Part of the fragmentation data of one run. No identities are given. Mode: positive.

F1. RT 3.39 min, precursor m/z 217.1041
(83.0887 334)|(97.1318 79)|(98.1013 1000)|(99.0758 66)|(103.0807 22)|(114.1118 39)|(121.0292 27)|(127.9810 59)|(135.0288 26)|(145.1662 21)|(153.1106 48)|(154.0918 102)|(155.1677 618)|(156.1663 771)|(162.9998 20)|(172.1570 449)|(173.0385 24)|(183.1570 123)|(187.9523 37)|(189.0947 39)|(199.1406 355)|(200.1987 94)

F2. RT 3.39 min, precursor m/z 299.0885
(92.1111 22)|(135.0023 94)|(140.1432 26)|(195.0997 29)|(196.1428 21)|(209.0771 37)|(211.0934 55)|(217.0802 1000)|(225.0513 243)|(277.2236 23)|(299.0880 718)

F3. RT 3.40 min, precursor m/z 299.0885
(162.9976 26)|(197.1687 23)|(211.0616 87)|(211.8922 34)|(217.1911 571)|(217.8401 23)|(225.1653 1000)|(226.0393 92)|(238.7805 24)|(241.1421 71)|(253.2816 46)|(263.0815 38)|(267.2691 43)|(269.3367 23)

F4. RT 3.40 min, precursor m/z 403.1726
(106.9211 12)|(123.0412 136)|(133.0296 12)|(137.0568 106)|(139.0145 14)|(154.0394 19)|(179.0672 24)|(181.0827 55)|(183.0626 51)|(195.0778 23)|(195.0984 68)|(197.0566 71)|(197.0777 124)|(199.0359 123)|(211.0724 17)|(211.0932 67)|(213.0215 86)|(213.0520 21)|(226.8880 13)|(253.1204 13)|(255.1193 123)|(271.0937 559)|(318.8957 14)|(329.1357 69)|(329.1594 88)|(343.2083 13)|(373.1254 26)|(403.1691 1000)

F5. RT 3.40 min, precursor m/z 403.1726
(123.1613 20)|(137.1580 97)|(181.1982 56)|(183.1550 54)|(197.0946 157)|(199.1863 123)|(211.1671 91)|(213.0936 76)|(255.1834 112)|(271.2477 1000)|(311.2865 47)|(329.3001 536)|(345.3984 61)|(357.4058 29)|(369.3610 21)|(371.3239 38)|(373.3735 51)|(386.4195 53)|(395.4158 25)

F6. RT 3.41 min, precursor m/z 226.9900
(109.0645 222)|(121.1006 220)|(123.0802 739)|(135.0800 122)|(144.9844 82)|(149.0953 278)|(151.0722 1000)|(154.0857 100)|(163.1110 169)|(165.0877 205)|(167.0918 79)|(169.0852 567)|(182.9395 78)|(191.1056 157)|(195.0996 109)|(209.1167 109)

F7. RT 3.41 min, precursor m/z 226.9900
(145.0539 37)|(151.1703 160)|(163.1759 36)|(169.1567 1000)|(170.0795 46)|(181.1043 131)|(195.1672 116)|(197.1279 22)|(199.1708 35)|(209.1959 222)

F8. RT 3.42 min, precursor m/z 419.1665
(197.1635 66)|(211.1581 59)|(213.1204 296)|(213.8929 31)|(227.1727 207)|(269.2307 21)|(271.1967 314)|(285.1972 48)|(287.2806 322)|(327.2819 73)|(329.2248 34)|(331.3842 36)|(345.2388 1000)|(359.2512 32)|(385.4120 62)|(387.3997 101)|(389.3153 30)|(401.3347 51)|(411.0499 29)

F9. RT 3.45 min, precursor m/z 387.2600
(108.0037 39)|(109.0404 40)|(111.8606 38)|(123.0411 74)|(137.0557 68)|(154.9486 49)|(171.0975 54)|(171.1487 1000)|(181.0832 276)|(183.0622 336)|(191.0391 100)|(195.0985 293)|(196.8670 81)|(249.0649 42)|(255.1196 541)|(269.1805 38)|(281.3228 39)|(285.7090 46)|(299.0865 84)|(312.9402 40)|(313.1619 273)|(355.8464 42)

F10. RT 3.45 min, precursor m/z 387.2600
(171.1847 1000)|(181.1567 36)|(183.1009 77)|(195.1095 88)|(255.1741 158)|(299.2478 46)|(313.2436 130)|(369.2813 71)

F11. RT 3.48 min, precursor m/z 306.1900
(112.0976 22)|(159.1360 84)|(166.0850 22)|(174.9599 43)|(177.1440 366)|(177.9475 35)|(191.8716 29)|(197.1718 40)|(217.2731 60)|(224.1396 23)|(231.1901 35)|(243.2282 147)|(262.1250 48)|(270.2732 39)|(274.3342 26)|(276.8238 41)|(288.3087 1000)|(289.1954 256)

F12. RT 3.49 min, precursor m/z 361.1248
(155.1618 31)|(157.8798 23)|(197.1617 34)|(207.2339 52)|(211.2235 24)|(213.1205 356)|(214.0490 131)|(214.9482 32)|(229.1375 97)|(235.2980 23)|(255.1104 36)|(269.2390 58)|(271.1923 49)|(272.2652 23)|(277.3055 49)|(286.2405 28)|(287.2028 1000)|(297.3237 26)|(303.2904 30)|(305.0726 27)|(315.3279 46)|(316.2365 70)|(317.1750 28)|(327.2873 43)|(329.2601 48)|(342.2830 45)|(343.2664 220)|(344.2797 60)

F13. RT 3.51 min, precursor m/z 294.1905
(144.9273 429)|(170.0823 176)|(174.1485 1000)|(204.9667 189)|(242.1283 188)|(257.0198 181)|(276.1204 451)|(276.1602 255)

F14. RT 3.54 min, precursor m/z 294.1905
(100.9854 287)|(106.1470 36)|(123.1592 81)|(128.1296 60)|(139.9898 46)|(158.1703 108)|(173.0698 104)|(173.7997 36)|(179.1789 24)|(181.1969 52)|(195.0827 56)|(224.2620 24)|(231.2928 404)|(249.1848 227)|(250.2632 264)|(251.0114 81)|(252.1578 97)|(258.1299 22)|(262.2566 37)|(264.3261 105)|(276.3425 1000)|(282.0906 72)

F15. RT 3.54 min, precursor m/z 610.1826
(149.0445 159)|(167.0550 57)|(221.0836 250)|(225.0424 24)|(239.0942 149)|(281.0505 111)|(285.0089 301)|(299.0610 208)|(344.9756 51)|(355.0689 1000)|(373.0788 22)|(400.9835 94)|(415.0355 102)|(418.9940 86)

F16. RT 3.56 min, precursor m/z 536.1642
(149.0445 481)|(167.0550 171)|(221.0837 90)|(223.0630 90)|(225.0430 31)|(239.0944 61)|(281.0504 570)|(299.0610 1000)|(326.9642 29)|(341.0165 65)|(344.9754 216)|(359.0275 168)|(415.0353 445)|(503.1061 27)

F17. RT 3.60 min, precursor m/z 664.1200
(524.2075 536)|(542.2052 796)|(551.5065 114)|(552.5399 88)|(607.5590 1000)|(608.5402 707)|(609.5137 24)|(645.9720 21)

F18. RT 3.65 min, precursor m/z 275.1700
(95.1308 131)|(109.0548 144)|(123.0602 61)|(128.1716 47)|(129.1073 109)|(143.1317 72)|(144.9763 55)|(151.1274 131)|(185.1701 149)|(191.2375 252)|(194.1595 59)|(201.2116 184)|(201.8494 110)|(222.2591 88)|(227.2746 44)|(230.1407 259)|(231.0042 174)|(233.2686 73)|(239.2898 185)|(240.2905 54)|(245.2331 109)|(256.1985 226)|(258.1153 1000)|(259.0262 98)

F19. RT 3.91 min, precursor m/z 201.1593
(74.0889 1000)|(123.1010 178)|(128.1529 31)|(138.1716 733)|(139.1671 28)|(145.0406 65)|(153.1884 94)|(156.0821 573)|(169.1860 136)|(171.1211 589)|(172.1499 24)|(183.2126 438)|(184.1853 163)

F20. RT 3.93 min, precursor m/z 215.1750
(97.1180 570)|(98.0660 63)|(111.0512 24)|(116.1112 354)|(126.9623 265)|(138.1054 1000)|(147.0758 25)|(179.2285 54)|(181.0467 78)|(182.2310 269)|(197.1799 771)|(198.1685 345)

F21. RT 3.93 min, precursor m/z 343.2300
(96.9458 44)|(100.8748 40)|(103.9692 45)|(116.0705 45)|(123.0414 193)|(137.0571 130)|(140.1427 141)|(143.1174 1000)|(151.0723 277)|(163.0723 195)|(177.0880 91)|(181.0831 239)|(183.0622 272)|(195.0982 154)|(207.0996 88)|(211.0936 813)|(255.1195 457)|(269.1352 406)|(283.1522 162)|(285.1286 57)|(317.0656 51)|(340.6557 52)

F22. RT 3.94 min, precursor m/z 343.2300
(123.0921 55)|(137.1566 38)|(172.1846 39)|(181.1897 263)|(183.2040 81)|(183.9745 36)|(195.2390 165)|(211.1781 1000)|(212.0164 87)|(213.2539 38)|(225.2366 91)|(226.2410 36)|(251.2999 38)|(255.2635 700)|(267.2591 228)|(268.0403 49)|(269.2593 626)|(271.2971 44)|(280.2487 36)|(282.2400 56)|(283.2800 791)|(283.9960 69)|(307.6932 37)|(311.3441 447)|(312.0641 50)|(313.3026 304)|(314.2992 51)|(325.3330 516)

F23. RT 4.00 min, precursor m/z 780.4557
(95.0490 46)|(99.0439 403)|(103.0395 38)|(106.9206 29)|(111.0437 245)|(113.0593 77)|(117.0908 41)|(125.0592 60)|(129.0539 107)|(131.0700 101)|(133.0856 1000)|(137.0586 43)|(152.1395 29)|(155.0698 292)|(155.1001 25)|(161.1129 25)|(173.0798 49)|(177.1114 127)|(215.1264 54)|(222.7645 29)|(410.3391 29)|(410.7171 35)|(547.1840 28)|(547.2784 31)|(567.9377 29)|(767.0458 29)

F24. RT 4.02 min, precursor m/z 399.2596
(99.0803 361)|(123.0415 65)|(133.0856 1000)|(137.0568 81)|(143.1063 217)|(151.0961 119)|(177.1117 96)|(179.1037 56)|(181.0832 111)|(183.0624 81)|(187.1326 55)|(193.0833 57)|(195.0986 278)|(195.1225 47)|(207.0984 59)|(209.0779 109)|(211.0932 37)|(231.1586 53)|(233.1509 42)|(237.1093 36)|(249.1687 41)|(251.1615 138)|(255.1200 57)|(267.1198 412)|(311.1452 42)|(321.1681 33)|(325.1615 457)|(339.1773 76)

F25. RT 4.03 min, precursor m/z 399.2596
(89.1095 89)|(133.1217 384)|(143.0897 66)|(151.1784 49)|(177.1990 149)|(181.1760 53)|(187.2274 124)|(195.2339 338)|(209.1537 74)|(231.2167 249)|(233.2725 52)|(239.2612 86)|(249.2618 263)|(251.3058 250)|(255.3027 172)|(267.2119 514)|(275.2544 66)|(293.2941 243)|(311.3524 223)|(321.3466 52)|(325.2654 462)|(337.3520 184)|(339.3240 387)|(341.3774 61)|(367.3332 80)|(381.4000 1000)|(382.4238 114)|(390.8021 711)

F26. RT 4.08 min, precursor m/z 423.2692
(123.0849 87)|(142.1820 61)|(155.0562 62)|(157.0736 83)|(184.2277 82)|(186.2307 51)|(209.2156 51)|(224.9189 96)|(239.1973 183)|(284.1634 53)|(285.3299 113)|(318.3506 58)|(320.3566 54)|(342.2191 397)|(348.2982 47)|(349.3402 47)|(359.3902 71)|(360.3774 329)|(363.3666 176)|(365.3619 155)|(369.3790 61)|(377.4089 101)|(378.4543 152)|(391.4647 202)|(393.2992 133)|(405.4216 1000)|(413.1945 62)|(414.8426 760)

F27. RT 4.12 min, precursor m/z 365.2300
(116.0869 118)|(164.8246 38)|(166.2119 66)|(167.2029 48)|(170.1037 80)|(175.2009 46)|(183.0028 60)|(201.0895 79)|(203.1133 57)|(217.0318 37)|(219.2124 49)|(221.2589 55)|(251.2979 65)|(252.2253 142)|(268.3348 127)|(286.2870 78)|(291.2513 195)|(293.2987 180)|(299.3096 54)|(303.3405 65)|(305.3336 172)|(321.3755 73)|(333.3813 185)|(337.7732 39)|(347.3108 1000)|(348.2212 245)|(357.3027 46)

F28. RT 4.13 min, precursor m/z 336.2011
(101.1226 207)|(115.1070 400)|(115.9592 25)|(123.1165 767)|(139.0976 46)|(141.1177 216)|(157.1922 56)|(159.1663 34)|(165.1727 21)|(173.0589 33)|(181.1295 58)|(201.1204 87)|(215.2468 169)|(243.2806 41)|(255.2004 65)|(261.2658 86)|(273.3094 92)|(291.2735 1000)|(292.1603 28)|(301.1730 294)|(304.2950 33)|(318.3568 437)|(319.2533 397)

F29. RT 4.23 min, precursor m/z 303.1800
(88.9481 57)|(132.9018 129)|(139.1662 49)|(140.0866 56)|(147.1449 32)|(154.1647 50)|(155.1747 143)|(158.1354 37)|(163.1012 83)|(177.1003 42)|(187.2392 92)|(191.1953 70)|(213.7836 30)|(215.1933 137)|(229.2388 188)|(231.2336 57)|(239.2529 153)|(240.2263 431)|(243.2829 132)|(247.1691 69)|(255.2204 65)|(258.2762 137)|(260.2542 72)|(267.1245 130)|(271.2523 1000)|(275.3380 75)|(285.3423 277)|(286.2886 241)

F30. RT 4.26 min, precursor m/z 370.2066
(89.0618 60)|(133.1062 83)|(177.1594 184)|(221.1682 58)|(265.2133 248)|(353.2937 1000)|(354.1153 34)

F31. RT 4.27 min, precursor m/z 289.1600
(98.9296 608)|(100.8904 731)|(131.8845 938)|(157.1402 682)|(180.0313 732)|(184.1684 680)|(188.2059 672)|(199.1316 1000)|(235.2636 560)|(235.2703 557)

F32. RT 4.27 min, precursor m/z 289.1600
(89.1009 29)|(137.0288 25)|(184.1490 92)|(199.2171 78)|(212.9101 22)|(215.1949 65)|(217.2573 93)|(229.2085 156)|(231.2898 114)|(233.1887 85)|(242.2798 225)|(243.2598 136)|(247.3062 78)|(254.2652 385)|(255.2278 203)|(257.2802 116)|(259.3250 97)|(271.2456 1000)|(289.1586 125)

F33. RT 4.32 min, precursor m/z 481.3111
(99.0812 24)|(123.1195 33)|(155.1006 24)|(157.0755 87)|(181.1396 35)|(239.2968 21)|(271.1679 32)|(295.3017 28)|(340.3852 21)|(353.4011 26)|(369.3796 198)|(387.3423 134)|(393.3448 43)|(405.3100 198)|(407.4995 25)|(421.3610 38)|(423.3639 99)|(435.3775 34)|(449.3263 71)|(463.4107 249)|(464.4110 112)|(472.9433 1000)

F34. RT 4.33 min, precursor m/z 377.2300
(89.0933 75)|(109.1178 84)|(123.1363 97)|(124.0137 78)|(211.1784 68)|(236.8930 80)|(251.2943 1000)|(252.0690 74)|(261.1340 108)|(262.2471 138)|(279.2584 100)|(280.2151 78)|(287.3111 83)|(301.6938 156)|(302.3751 66)|(303.3480 94)|(304.2300 105)|(305.3003 124)|(314.3741 289)|(317.3914 80)|(323.1385 72)|(329.3944 105)|(342.3280 97)|(355.2352 263)|(359.3717 838)|(360.3943 307)|(368.2777 196)|(369.1053 325)

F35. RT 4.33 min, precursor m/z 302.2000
(95.1082 81)|(97.0512 49)|(99.1336 138)|(137.1495 108)|(139.1132 44)|(151.1537 48)|(163.2049 22)|(173.2097 37)|(175.2119 26)|(179.1926 121)|(203.1597 71)|(227.1821 92)|(228.2050 71)|(235.7645 37)|(238.1903 46)|(239.1789 1000)|(239.9359 49)|(249.1660 27)|(267.2580 127)|(270.2384 64)|(285.3263 447)

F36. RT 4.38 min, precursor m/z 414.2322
(89.0860 41)|(133.1120 145)|(177.1632 75)|(221.2078 180)|(265.2589 63)|(309.2591 176)|(353.4370 30)|(397.3813 1000)

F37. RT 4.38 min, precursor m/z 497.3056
(103.0387 54)|(151.0724 31)|(163.0723 239)|(165.0880 84)|(177.0882 25)|(195.0984 1000)|(207.0984 63)|(209.1144 22)|(227.1252 40)|(239.1248 137)|(241.1398 45)|(253.1410 23)|(271.1508 175)|(283.1509 48)|(357.1638 34)|(433.2157 29)

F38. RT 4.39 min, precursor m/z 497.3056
(165.1111 21)|(195.1953 191)|(223.2399 23)|(239.2996 35)|(270.1895 22)|(271.2559 469)|(403.4114 29)|(409.4738 32)|(421.4851 80)|(433.4158 122)|(437.5208 25)|(439.4227 157)|(464.4228 24)|(465.4111 1000)|(466.3809 40)|(467.4744 22)|(478.8002 30)|(479.5054 209)|(480.5005 47)|(488.2523 463)|(488.9732 182)

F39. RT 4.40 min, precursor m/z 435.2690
(187.2061 592)|(227.1398 101)|(231.2025 120)|(249.7538 129)|(285.2604 160)|(287.2408 142)|(293.3506 603)|(294.6790 106)|(295.3547 109)|(341.3414 120)|(343.2643 109)|(347.3246 139)|(359.3537 223)|(360.3857 138)|(361.3814 415)|(363.3773 554)|(372.3906 241)|(375.2977 217)|(377.4640 274)|(382.2873 180)|(387.7063 118)|(390.4493 128)|(399.4703 168)|(403.3885 603)|(405.4356 93)|(417.4208 1000)|(418.4222 150)|(426.7102 683)

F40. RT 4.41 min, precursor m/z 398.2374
(133.1363 177)|(177.1781 200)|(210.2528 46)|(221.2688 52)|(265.2747 281)|(267.2752 62)|(268.3330 57)|(273.1545 55)|(279.3339 52)|(301.3500 71)|(309.3470 84)|(326.3935 46)|(329.3451 308)|(335.3829 64)|(338.4066 300)|(339.3778 62)|(340.4164 121)|(345.4216 62)|(346.9412 86)|(353.3064 782)|(354.7348 136)|(362.2953 159)|(363.3173 1000)|(364.4494 99)|(366.3476 288)|(379.4630 186)|(381.4382 363)|(389.6627 134)

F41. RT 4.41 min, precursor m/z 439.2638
(123.1355 162)|(165.1495 84)|(171.1911 90)|(181.1945 118)|(193.1924 82)|(209.1797 138)|(251.1951 186)|(265.3272 73)|(267.2938 152)|(279.2693 112)|(293.3382 79)|(307.3032 305)|(309.3209 119)|(335.3615 79)|(339.3670 136)|(342.4062 131)|(351.4172 239)|(363.2278 213)|(365.4146 139)|(379.4116 330)|(381.3741 521)|(383.2313 329)|(393.3816 97)|(407.2736 396)|(411.3641 81)|(421.5011 1000)|(422.4599 249)|(430.4541 313)

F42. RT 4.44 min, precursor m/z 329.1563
(123.0881 108)|(137.0763 270)|(138.0266 63)|(139.1189 30)|(152.1568 20)|(165.1580 40)|(181.1266 187)|(183.1884 256)|(195.1630 185)|(197.2249 333)|(237.1989 39)|(253.1693 38)|(255.2332 1000)|(297.3203 94)|(311.2549 95)|(312.3519 28)

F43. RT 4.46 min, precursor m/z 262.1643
(93.8921 501)|(94.9202 502)|(96.9700 430)|(97.0647 951)|(97.9234 463)|(113.0617 518)|(129.0910 1000)|(131.0691 572)|(138.0907 601)|(147.8410 545)|(169.9242 418)|(201.0918 456)|(217.1170 953)

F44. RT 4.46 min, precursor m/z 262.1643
(97.1261 210)|(99.1254 138)|(115.1050 125)|(129.1163 51)|(130.0964 23)|(131.1374 29)|(139.1689 82)|(161.1698 22)|(170.2082 24)|(172.0848 28)|(174.1962 22)|(180.0801 26)|(188.1446 122)|(202.8595 23)|(206.1919 27)|(209.0807 29)|(209.7672 24)|(217.2486 394)|(218.1631 32)|(219.2085 32)|(221.1706 22)|(225.9816 38)|(227.1785 1000)|(228.2532 24)|(245.2790 790)|(246.1836 64)

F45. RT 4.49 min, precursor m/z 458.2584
(133.0640 146)|(177.1280 140)|(221.1357 120)|(265.2182 190)|(309.2080 122)|(325.3060 28)|(353.2554 246)|(383.2347 25)|(397.3191 98)|(398.4395 43)|(440.5124 52)|(441.3730 1000)|(442.1478 21)

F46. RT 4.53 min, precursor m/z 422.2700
(123.1414 188)|(125.1663 92)|(127.1615 67)|(137.1456 40)|(139.1412 33)|(141.1767 27)|(153.1263 72)|(157.1563 107)|(159.2020 38)|(165.1650 44)|(167.1879 25)|(185.0781 55)|(191.1232 38)|(211.2586 35)|(245.2887 56)|(265.2903 52)|(290.3036 36)|(301.2492 75)|(307.3098 38)|(341.2633 854)|(344.7080 24)|(359.2978 1000)|(376.6561 84)|(387.2161 34)|(390.4144 99)|(403.7253 33)|(404.4232 473)|(405.3658 62)

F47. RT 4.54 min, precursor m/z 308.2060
(115.1179 38)|(125.1240 32)|(126.0451 44)|(154.1382 50)|(159.1556 28)|(164.2088 30)|(179.2130 43)|(190.1786 37)|(191.2301 53)|(192.2365 39)|(210.0415 48)|(226.2603 43)|(229.2271 29)|(238.2122 83)|(245.2418 385)|(247.2288 70)|(248.1899 38)|(249.1175 96)|(250.3041 104)|(263.2754 168)|(265.7797 28)|(272.2399 81)|(273.3277 103)|(276.2985 98)|(278.3023 27)|(279.8434 62)|(290.2156 1000)|(291.2529 170)

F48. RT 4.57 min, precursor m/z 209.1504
(139.0705 1000)|(149.1302 32)|(151.0842 22)|(163.1233 36)|(167.1990 42)|(173.2227 23)|(191.2343 266)

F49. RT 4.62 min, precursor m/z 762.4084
(95.0489 99)|(99.0439 403)|(111.0439 455)|(113.0595 132)|(115.0750 70)|(117.0909 110)|(125.0597 148)|(129.0544 197)|(131.0700 215)|(133.0494 99)|(133.0856 1000)|(137.0594 135)|(155.0699 559)|(157.0855 40)|(173.0806 133)|(175.0965 108)|(177.1119 184)|(184.0727 36)|(195.1220 36)|(199.0958 121)|(217.1069 61)|(221.1007 54)|(243.1220 81)|(261.1328 55)|(287.1494 92)|(331.1729 40)|(577.5196 54)|(727.3688 39)

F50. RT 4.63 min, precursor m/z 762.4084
(217.1646 29)|(221.1655 35)|(243.1871 42)|(261.1608 43)|(283.2303 32)|(287.2955 51)|(305.2633 91)|(309.2751 28)|(331.2830 44)|(349.3862 51)|(353.2826 32)|(375.3748 30)|(393.2949 53)|(419.4136 50)|(437.4586 57)|(481.4827 65)|(507.4525 35)|(525.4616 63)|(551.4480 48)|(569.5664 74)|(577.6788 293)|(613.5190 82)|(639.6080 27)|(657.6207 186)|(701.5704 79)|(727.6499 57)|(744.7719 59)|(745.6318 1000)

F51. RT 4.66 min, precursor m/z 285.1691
(125.1471 29)|(139.0841 36)|(141.1866 21)|(149.1765 45)|(155.1934 25)|(167.1565 94)|(179.2158 33)|(185.0735 43)|(197.1585 150)|(207.1399 28)|(209.2549 31)|(211.2599 82)|(212.2526 26)|(221.2314 37)|(225.2424 101)|(229.2624 22)|(239.2565 229)|(240.2462 69)|(243.3073 42)|(253.2712 1000)|(253.8958 103)|(255.2494 21)|(267.2661 664)|(268.2216 78)|(270.2709 81)

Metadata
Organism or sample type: Homo sapiens
Instrument: LTQ Orbitrap Velos
Preparation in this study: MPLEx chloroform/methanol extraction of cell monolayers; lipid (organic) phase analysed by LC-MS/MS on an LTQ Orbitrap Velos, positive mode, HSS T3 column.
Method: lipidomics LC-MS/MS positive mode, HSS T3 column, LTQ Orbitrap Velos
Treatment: icMERS-CoV infection
Time: 36 h
Material: primary human airway epithelial cells
Data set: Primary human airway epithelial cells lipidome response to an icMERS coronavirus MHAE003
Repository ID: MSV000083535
